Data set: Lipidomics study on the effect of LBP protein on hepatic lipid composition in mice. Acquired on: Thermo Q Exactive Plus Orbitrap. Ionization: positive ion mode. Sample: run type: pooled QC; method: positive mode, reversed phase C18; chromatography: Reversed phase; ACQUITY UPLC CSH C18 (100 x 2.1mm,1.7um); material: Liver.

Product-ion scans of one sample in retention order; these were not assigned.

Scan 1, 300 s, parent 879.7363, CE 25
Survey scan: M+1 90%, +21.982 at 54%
95.0309:2
95.0855:2
109.1013:2
139.1467:2
162.8011:2
177.0240:2
184.0734:7
301.2344:5
369.1795:2
503.1869:3
513.7209:2
545.4360:2
575.5004:2
577.5196:3
578.5216:5
579.5375:3
580.5394:6
589.6840:2
597.4860:5
599.4998:4
601.5211:4
606.5591:3
622.4915:2
623.5024:5
696.4839:3
879.7402:100

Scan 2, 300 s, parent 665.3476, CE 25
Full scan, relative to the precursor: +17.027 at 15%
121.0691:12
384.3683:13
440.2084:16
496.2704:61
497.2707:88
509.1808:18
552.3302:27
553.3291:80
609.3969:62
621.3088:100
622.3094:45

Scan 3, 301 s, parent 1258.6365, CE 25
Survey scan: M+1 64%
112.1320:3
223.0501:4
271.2056:9
279.1146:7
301.2174:4
335.1751:14
453.1207:7
501.9002:3
509.1835:45
565.2469:31
621.3104:100
1235.3085:3

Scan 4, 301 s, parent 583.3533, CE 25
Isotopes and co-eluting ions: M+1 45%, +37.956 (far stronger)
87.6684:2
110.9530:2
163.4535:1
283.6791:2
567.8105:2
583.3517:100

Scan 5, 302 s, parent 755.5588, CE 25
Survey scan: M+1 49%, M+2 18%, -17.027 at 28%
126.0218:64
138.1671:3
161.1316:5
171.7916:3
184.0732:6
208.0618:4
208.0986:4
301.2425:7
319.2413:10
337.2519:32
355.2617:26
462.2672:50
480.2762:100
498.2897:7
621.2977:5

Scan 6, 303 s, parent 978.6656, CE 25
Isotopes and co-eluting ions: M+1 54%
184.0731:17
226.9268:30
259.1688:100
287.8128:8
301.2447:13
333.8719:11
743.8992:9
978.6590:35

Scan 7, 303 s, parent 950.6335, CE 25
92.1027:2
101.9146:1
134.1644:2
184.0743:2
203.1068:3
219.1735:2
221.1167:3
259.1685:100
259.1928:2
267.1213:2
277.1797:2
279.1029:2
323.1841:2
415.1710:3
471.2359:2
527.2961:2
543.2899:5
599.3521:5
647.8708:2
691.3427:8
709.3544:5
747.4040:4
803.4719:3

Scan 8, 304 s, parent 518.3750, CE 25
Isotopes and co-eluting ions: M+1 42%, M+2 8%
86.0969:5
104.1072:37
146.9814:5
184.0728:2
301.2275:2
305.1296:5
313.2737:4
361.1917:92
417.2545:100
417.3028:2
457.3056:1
459.2472:47
473.3173:86
475.3146:6

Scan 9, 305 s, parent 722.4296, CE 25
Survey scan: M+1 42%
102.1279:100

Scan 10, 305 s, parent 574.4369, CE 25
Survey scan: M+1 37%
102.1279:100

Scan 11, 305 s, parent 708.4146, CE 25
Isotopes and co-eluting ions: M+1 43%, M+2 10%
88.1124:100
607.3893:1

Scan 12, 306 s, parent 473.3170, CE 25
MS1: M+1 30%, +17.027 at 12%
116.0528:1
172.1152:2
249.0676:1
305.1292:14
361.1916:100
417.2544:45
473.3166:11

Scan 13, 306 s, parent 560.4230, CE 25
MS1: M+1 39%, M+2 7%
88.1124:100

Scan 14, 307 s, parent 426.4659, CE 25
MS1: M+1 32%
85.0289:1
95.0492:2
227.7392:1
227.7615:1
253.7904:1
426.4657:100

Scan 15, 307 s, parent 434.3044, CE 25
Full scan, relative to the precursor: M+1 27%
138.9460:1
168.0638:1
216.1380:30
217.1610:1
301.2321:2
311.2938:1
332.9895:1
341.3604:1
378.2411:8
419.2744:5
434.3046:100

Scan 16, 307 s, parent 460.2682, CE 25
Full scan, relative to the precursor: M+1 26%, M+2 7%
111.1493:2
119.0856:100
129.0545:4
135.0803:25
135.1159:2
147.0653:5
186.2018:2
281.1375:4
301.2317:5
313.2731:2
415.2119:10
425.3784:3

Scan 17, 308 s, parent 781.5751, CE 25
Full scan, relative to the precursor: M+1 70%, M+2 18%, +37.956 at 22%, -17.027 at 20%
86.0970:8
104.0849:8
126.0218:74
144.9168:7
184.0727:34
226.7511:20
236.8090:6
301.2369:11
337.2512:28
355.2631:27
462.2669:68
480.2773:100
722.4449:8

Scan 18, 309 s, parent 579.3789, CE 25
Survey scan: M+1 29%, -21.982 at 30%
144.8377:1
144.8522:1
301.2269:1
449.3170:2
505.3078:1
561.3666:2
579.3787:100

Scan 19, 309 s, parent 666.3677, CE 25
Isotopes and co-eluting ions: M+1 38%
215.1426:2
223.0516:2
227.0471:1
241.1933:1
271.2055:5
279.1137:5
335.1756:6
433.1528:5
453.1228:6
509.1841:24
565.2466:11
621.3096:100
666.3680:1

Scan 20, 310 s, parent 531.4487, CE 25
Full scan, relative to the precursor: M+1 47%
119.0855:4
194.1148:100

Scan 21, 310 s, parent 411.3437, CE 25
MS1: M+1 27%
84.9049:1
99.0443:1
110.9473:1
118.8543:1
143.9203:1
301.2323:2
411.3439:100

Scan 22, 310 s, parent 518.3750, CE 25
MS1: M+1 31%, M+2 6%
86.0962:3
104.1072:22
146.9816:3
184.0730:2
226.9286:2
301.2235:1
305.1294:4
313.2733:2
361.1916:90
417.2543:100
459.2471:28
459.3212:1
473.3168:80
475.3177:1

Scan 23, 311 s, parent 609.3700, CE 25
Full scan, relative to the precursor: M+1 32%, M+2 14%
107.8608:4
149.1323:5
184.0737:4
584.0435:4
609.3671:100

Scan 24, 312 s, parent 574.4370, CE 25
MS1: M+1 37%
102.1279:100

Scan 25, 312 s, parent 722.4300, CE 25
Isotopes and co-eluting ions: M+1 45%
102.1279:100

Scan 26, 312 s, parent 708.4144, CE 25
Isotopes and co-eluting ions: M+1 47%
88.1124:100
301.2136:1
495.2669:4
551.3268:5
607.3905:5
663.4521:2

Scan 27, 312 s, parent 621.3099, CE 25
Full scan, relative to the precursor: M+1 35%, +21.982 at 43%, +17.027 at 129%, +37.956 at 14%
83.0492:2
147.1158:4
159.0798:4
193.0403:3
197.1311:1
213.1620:4
215.1425:13
223.0513:32
227.2807:2
241.0614:4
241.1934:3
243.1730:5
244.9965:2
271.2048:22
279.1137:33
281.1273:1
297.1227:4
301.2358:2
335.1760:22
377.0880:3
397.0594:7
433.1531:17
453.1216:39
509.1840:100
550.2034:2
565.2455:24
569.2402:2
621.3036:93

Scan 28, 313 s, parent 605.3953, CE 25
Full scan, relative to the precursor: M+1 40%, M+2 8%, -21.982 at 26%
475.3310:2
531.3198:1
587.3812:2
605.3945:100

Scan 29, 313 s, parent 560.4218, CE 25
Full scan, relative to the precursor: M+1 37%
88.1124:100
104.1071:1
110.9426:1
162.8854:1
226.8190:3
288.9221:1
301.2093:2
301.2427:1

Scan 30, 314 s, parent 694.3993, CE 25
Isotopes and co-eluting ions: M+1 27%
91.9831:44
102.1280:48
141.0414:47
184.0728:100
271.7484:46
301.2251:55
374.3563:56
653.3951:55

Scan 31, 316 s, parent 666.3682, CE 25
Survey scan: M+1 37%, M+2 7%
215.1426:2
223.0503:3
227.0582:2
271.2054:5
279.1140:5
335.1757:6
433.1543:5
453.1204:5
509.1845:24
565.2457:13
621.3094:100

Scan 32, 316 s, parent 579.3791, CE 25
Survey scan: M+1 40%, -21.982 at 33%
144.8390:2
154.9947:1
285.9633:1
301.2237:3
337.0616:1
408.1523:1
449.3143:2
510.3870:1
550.7930:1
561.3654:1
579.3782:100

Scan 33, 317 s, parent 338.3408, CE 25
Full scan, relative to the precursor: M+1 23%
81.0704:11
83.0856:11
95.0856:9
97.1011:15
109.1006:9
111.1168:8
121.1005:7
123.1163:7
125.1318:8
135.1164:7
149.1321:9
227.0385:12
247.2415:6
267.1917:7
282.2785:12
303.3042:12
321.3143:13
338.3395:100

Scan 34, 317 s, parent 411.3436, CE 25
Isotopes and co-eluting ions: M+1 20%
123.8314:2
216.9377:2
230.1466:2
316.8770:2
411.3442:100

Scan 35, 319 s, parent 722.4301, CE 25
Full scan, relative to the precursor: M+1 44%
102.1279:100
184.0732:1

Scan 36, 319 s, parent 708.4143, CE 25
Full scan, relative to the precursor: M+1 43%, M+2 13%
88.1124:100
102.1280:2
110.9430:1
301.2133:3
495.2630:7
551.3267:11
607.3892:10
663.4507:9
703.2599:1

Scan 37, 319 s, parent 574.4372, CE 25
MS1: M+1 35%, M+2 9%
102.1278:100
144.9066:2
145.9981:2
182.8894:2
301.2272:5
501.7633:2
515.4288:2
531.7909:2
552.0535:2
554.2815:2
574.4366:2

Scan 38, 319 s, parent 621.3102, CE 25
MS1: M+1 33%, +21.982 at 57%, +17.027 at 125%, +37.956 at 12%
83.0489:2
147.1154:4
155.1028:2
159.0793:5
175.0133:2
193.0414:4
197.2276:2
213.1629:4
215.1424:13
223.0512:33
241.0600:5
244.9959:2
271.2045:18
279.1138:35
297.1225:3
301.2246:6
335.1762:20
377.0876:4
391.0883:2
397.0587:9
397.1083:2
433.1557:18
453.1216:37
509.1842:97
565.2455:19
569.2358:2
621.3036:100

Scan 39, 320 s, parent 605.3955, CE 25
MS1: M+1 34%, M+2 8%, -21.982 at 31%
121.1008:1
199.8221:1
301.2248:2
433.3940:1
475.3323:2
581.9106:1
587.3853:2
605.3948:100

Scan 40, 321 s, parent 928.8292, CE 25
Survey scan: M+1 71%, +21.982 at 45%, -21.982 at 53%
184.0726:100
238.0959:31
301.2111:63
337.2688:73
338.2737:47
370.6822:38
374.2009:35
480.2655:39
601.5125:35
672.3525:38
861.4661:80

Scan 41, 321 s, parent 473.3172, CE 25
116.0527:21
128.1434:4
166.8713:2
172.1151:33
173.1187:4
207.1007:5
229.2834:3
288.0325:6
301.2236:2
305.1295:12
361.1501:2
361.1916:100
417.2546:45
473.3147:11

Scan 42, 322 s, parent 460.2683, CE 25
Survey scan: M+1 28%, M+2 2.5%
119.0855:100
129.0547:3
133.0646:2
135.0801:25
147.0648:3
281.1370:5
286.3030:2
301.2212:4
323.1473:2
415.2096:10
425.2783:2
453.2459:2

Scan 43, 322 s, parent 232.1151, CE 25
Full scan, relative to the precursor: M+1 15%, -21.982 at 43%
232.0606:9
232.1145:100
232.1403:3
232.1694:5

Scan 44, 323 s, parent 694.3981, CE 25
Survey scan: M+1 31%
120.9848:79
167.8721:85
184.0722:100
237.9399:66
293.8094:66
360.0005:75

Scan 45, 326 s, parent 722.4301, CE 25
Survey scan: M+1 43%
102.1278:100
301.2156:2

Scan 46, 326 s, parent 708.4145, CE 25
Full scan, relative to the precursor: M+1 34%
81.9713:1
88.1124:100
168.0487:2
301.2351:4
334.1500:1
394.0259:2
495.2644:12
551.3268:13
607.3899:12
663.4511:11

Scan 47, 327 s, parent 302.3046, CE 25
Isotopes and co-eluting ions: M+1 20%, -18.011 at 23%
88.0758:1
106.0865:1
229.0813:2
284.2926:2
302.3040:100

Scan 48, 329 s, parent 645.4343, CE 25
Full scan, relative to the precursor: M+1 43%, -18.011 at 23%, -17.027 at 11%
80.0236:1
133.0856:1
138.1774:1
149.0568:5
188.8170:1
193.0836:1
221.1132:2
277.1401:2
333.1993:1
391.2824:2
405.2968:2
449.3219:2
477.3161:2
551.8503:1
571.4328:3
588.1550:1
596.9149:1
617.4344:1
627.4260:1
645.4322:100

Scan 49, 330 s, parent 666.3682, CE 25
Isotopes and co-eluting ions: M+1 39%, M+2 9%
79.0611:1
95.0856:1
111.0431:1
121.1008:2
184.0737:1
197.0809:4
215.1429:3
223.0523:3
227.0737:2
227.0963:2
227.1273:2
241.1950:2
257.9079:1
271.2063:3
275.1735:1
279.1147:6
335.1763:5
337.2723:1
379.4510:1
433.1542:5
453.1234:6
497.2757:2
498.2720:1
509.1842:24
554.3369:2
565.2454:13
621.3099:100
621.3984:1

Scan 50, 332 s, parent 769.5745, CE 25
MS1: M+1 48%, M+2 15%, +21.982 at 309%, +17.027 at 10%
126.0218:76
160.9714:6
184.0735:19
260.2786:6
301.2134:14
301.2492:10
319.2414:8
337.2519:31
339.9240:7
355.2617:22
462.2656:58
480.2772:100
498.2809:6
501.4460:6
503.7540:7
529.7728:6

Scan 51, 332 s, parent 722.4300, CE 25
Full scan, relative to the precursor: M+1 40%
102.1279:100
146.9816:1
184.0728:2
301.2191:1
539.4045:2
663.3953:1
